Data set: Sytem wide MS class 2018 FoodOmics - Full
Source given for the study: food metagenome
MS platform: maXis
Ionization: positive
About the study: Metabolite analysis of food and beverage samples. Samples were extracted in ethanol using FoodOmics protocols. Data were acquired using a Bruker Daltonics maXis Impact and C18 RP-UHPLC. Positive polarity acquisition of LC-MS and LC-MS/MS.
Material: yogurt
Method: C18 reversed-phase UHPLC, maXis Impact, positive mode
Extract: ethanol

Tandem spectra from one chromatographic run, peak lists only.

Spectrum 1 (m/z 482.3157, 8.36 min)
[80.949,5];[89.059,8]
[365.110,13];[482.314,100]

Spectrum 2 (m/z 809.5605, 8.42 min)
[207.997,3];[625.521,2]
[809.560,100]

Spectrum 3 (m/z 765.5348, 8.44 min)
[184.073,14];[185.078,4]
[186.078,3];[765.534,100]

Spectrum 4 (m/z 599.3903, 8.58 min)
[89.061,4];[133.087,5]
[365.101,4];[599.387,100]

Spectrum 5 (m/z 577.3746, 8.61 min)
[133.087,3];[577.377,100]

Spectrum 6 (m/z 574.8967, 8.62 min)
[331.211,100]

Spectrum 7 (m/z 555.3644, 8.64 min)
[553.260,7];[555.362,100]

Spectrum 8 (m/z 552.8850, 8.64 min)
[553.239,100]

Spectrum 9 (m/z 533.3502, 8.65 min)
[144.076,5];[177.111,3]
[533.348,100]

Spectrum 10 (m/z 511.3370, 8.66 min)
[511.337,100]

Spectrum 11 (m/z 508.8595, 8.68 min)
[94.362,85];[135.005,100]

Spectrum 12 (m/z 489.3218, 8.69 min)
[489.324,100]

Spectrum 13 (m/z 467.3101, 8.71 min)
[467.310,100]

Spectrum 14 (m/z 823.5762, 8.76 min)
[659.286,2];[823.575,100]

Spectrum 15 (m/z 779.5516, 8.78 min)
[146.981,4];[184.074,3]
[577.525,2];[599.506,3]
[723.498,5];[724.501,2]
[779.551,100]

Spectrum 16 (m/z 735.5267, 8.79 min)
[125.001,2];[184.074,69]
[185.074,2];[735.524,100]

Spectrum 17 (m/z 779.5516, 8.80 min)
[146.979,12];[184.074,5]
[577.523,4];[599.506,7]
[723.498,9];[779.551,100]

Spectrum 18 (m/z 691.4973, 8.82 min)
[691.496,100]

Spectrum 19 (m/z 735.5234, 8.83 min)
[125.002,5];[184.074,100]
[185.078,8];[735.523,36]

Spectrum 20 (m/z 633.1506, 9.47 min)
[287.003,4];[357.071,4]
[633.150,100]

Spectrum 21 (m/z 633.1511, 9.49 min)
[223.062,3];[285.008,1]
[299.061,3];[356.069,2]
[357.069,3];[358.064,2]
[633.150,100]

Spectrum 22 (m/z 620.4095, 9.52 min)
[246.922,8];[289.941,10]
[365.107,8];[391.969,9]
[393.970,29];[413.981,20]
[415.967,13];[455.987,17]
[457.981,10];[475.989,22]
[477.993,38];[478.988,9]
[495.998,7];[540.004,100]
[541.007,15];[558.018,45]
[559.023,9];[620.412,68]
